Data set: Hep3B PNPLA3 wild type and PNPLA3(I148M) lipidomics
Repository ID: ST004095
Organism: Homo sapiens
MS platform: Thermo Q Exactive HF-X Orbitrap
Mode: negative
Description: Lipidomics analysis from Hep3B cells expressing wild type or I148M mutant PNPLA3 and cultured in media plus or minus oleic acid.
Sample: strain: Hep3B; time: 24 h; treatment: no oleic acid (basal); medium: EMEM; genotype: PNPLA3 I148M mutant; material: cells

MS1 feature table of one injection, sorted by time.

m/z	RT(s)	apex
865.5781	794	1.4e5
760.5148	794	7.6e4
944.5722	794	5.8e4
863.5669	795	2.8e5
1502.1159	795	1.7e5
834.6017	795	1.2e5
941.5547	795	8.3e4
645.4501	795	6.0e4
211.0971	795	5.1e4
207.6530	795	4.2e4
1529.1342	796	3.2e5
1379.8411	796	2.6e5
1486.0847	796	2.4e5
966.5659	796	2.1e5
853.6443	796	2.0e5
439.4155	796	2.0e5
750.5422	796	1.9e5
736.6804	796	1.5e5
830.6852	796	1.3e5
748.4695	796	1.3e5
940.4865	796	1.2e5
846.5484	796	1.1e5
1508.0683	796	1.0e5
765.5270	796	1.0e5
737.6730	796	8.5e4
820.5628	796	7.7e4
1596.1163	796	7.4e4
222.8778	796	6.8e4
837.6110	796	6.6e4
831.0210	796	6.5e4
411.3842	796	6.0e4
757.6463	796	5.7e4
207.6481	796	5.2e4
888.5392	796	5.2e4
823.6603	796	5.1e4
749.4879	796	5.0e4
426.4036	796	5.0e4
1476.0942	796	4.9e4
800.4977	796	4.4e4
729.5558	796	4.2e4
872.4973	797	3.1e5
856.5278	797	1.7e5
946.5008	797	1.5e5
960.5506	797	1.4e5
826.5016	797	1.3e5
839.6060	797	6.3e4
1008.4720	797	6.2e4
869.6088	797	5.3e4
311.2227	797	4.1e4
878.5137	798	3.7e5
1192.7568	798	3.3e5
838.5597	798	2.7e5
742.1843	798	8.4e4
738.5097	798	6.3e4
219.8783	798	5.7e4
854.5444	798	5.2e4
1618.1891	798	5.1e4
772.5773	798	5.0e4
482.3357	798	4.6e4
1592.1736	798	4.5e4
1098.8620	798	4.1e4
1480.8894	798	2.8e5
848.5905	798	4.9e4
795.6345	799	8.6e4
804.4885	799	6.5e4
842.5923	800	1.6e5
803.5748	801	2.0e5
839.5634	801	1.5e5
915.5993	801	9.6e4
800.5613	801	8.8e4
869.5613	801	8.2e4
242.9945	801	4.1e4
815.6048	802	1.9e5
777.6381	802	1.4e5
854.6432	802	1.2e5
829.5897	802	1.1e5
957.5692	802	1.0e5
622.5410	802	8.8e4
1034.5539	802	8.7e4
690.5301	802	5.8e4
866.5845	802	3.9e4
786.5287	802	3.9e4
862.5981	803	1.5e5
799.6105	803	1.3e5
843.5942	803	1.2e5
967.5690	803	1.1e5
811.5793	803	8.7e4
1028.5368	803	7.5e4
873.6701	803	6.5e4
1102.5410	803	3.9e4
813.5501	804	5.6e4
842.5328	805	1.2e5
822.5278	805	1.1e5
1269.7505	805	4.7e4
212.9788	806	3.1e5
877.5821	806	5.9e4
978.6747	806	4.1e4
1150.7476	808	2.4e5
629.4814	808	8.9e4
1353.8251	809	3.6e5
697.4685	809	6.9e4
848.5437	809	6.9e4
1421.8124	809	5.4e4
1030.7049	810	2.8e5
1454.8737	810	6.8e4
243.1601	810	4.1e4
1166.7430	811	6.8e4
904.6200	812	2.3e5
704.5237	812	2.0e5
786.6107	812	8.0e4
951.6265	812	7.9e4
860.5608	813	1.1e5
666.5099	813	8.4e4
1078.7264	813	4.8e4
1192.7148	814	6.9e4
236.1052	815	7.1e4
787.6149	815	4.7e4
1251.7935	815	2.1e5
655.4965	815	1.1e5
661.5048	815	4.8e4
980.5837	815	4.2e4
674.5138	815	3.9e4
744.5958	815	3.9e4
762.5665	816	3.7e5
248.9726	816	1.6e5
723.4881	816	5.9e4
611.4897	816	5.4e4
915.5978	817	2.3e5
1066.6723	817	1.8e5
610.5412	817	9.3e4
928.5314	817	5.6e4
687.5214	817	4.2e4
637.5046	817	4.2e4
757.6461	817	4.1e4
269.2122	817	4.0e4
681.5115	817	3.9e4
824.5422	818	1.3e5
842.6469	818	1.3e5
568.5314	818	1.0e5
948.5495	818	5.2e4
598.5414	818	4.6e4
831.6429	818	4.2e4
678.5295	818	4.0e4
886.5806	819	3.3e5
874.6090	819	2.2e5
860.5446	819	1.4e5
993.5846	819	5.5e4
892.5313	819	4.8e4
831.5572	819	3.9e4
788.5823	820	3.6e5
904.5304	820	2.2e5
912.5956	820	1.3e5
1464.8922	820	1.3e5
759.5718	820	7.1e4
882.5420	820	6.7e4
1538.1176	820	5.0e4
884.6304	821	1.7e5
898.5147	821	1.3e5
972.5189	821	8.6e4
1244.7494	821	8.4e4
214.4610	821	7.8e4
966.5007	821	7.3e4
769.4767	821	5.4e4
1581.1648	821	4.7e4
1542.1463	821	4.3e4
844.5353	821	3.8e4
798.5275	822	3.1e5
841.6464	822	2.4e5
887.5833	822	1.8e5
1040.5043	822	6.3e4
768.9474	822	5.3e4
1034.4878	822	4.2e4
784.5864	822	4.2e4
925.5991	823	1.4e5
866.5160	823	7.7e4
950.6095	823	6.7e4
955.5698	823	6.0e4
1022.5527	823	5.1e4
852.5164	823	4.8e4
883.5470	823	4.0e4
789.5840	824	1.6e5
913.5996	824	8.7e4
1004.6898	824	5.4e4
212.9987	824	3.8e4
808.5764	824	8.0e4
863.5615	824	4.9e4
895.6268	824	4.6e4
581.1381	824	4.2e4
860.4970	824	3.9e4
954.5681	825	9.7e4
992.5817	825	7.4e4
924.5951	826	2.5e5
903.5994	826	8.9e4
1252.7980	826	6.6e4
242.9943	826	4.8e4
885.6323	826	4.0e4
793.5802	827	2.7e5
894.6237	827	6.5e4
1261.8151	828	3.1e5
1367.8402	828	1.2e5
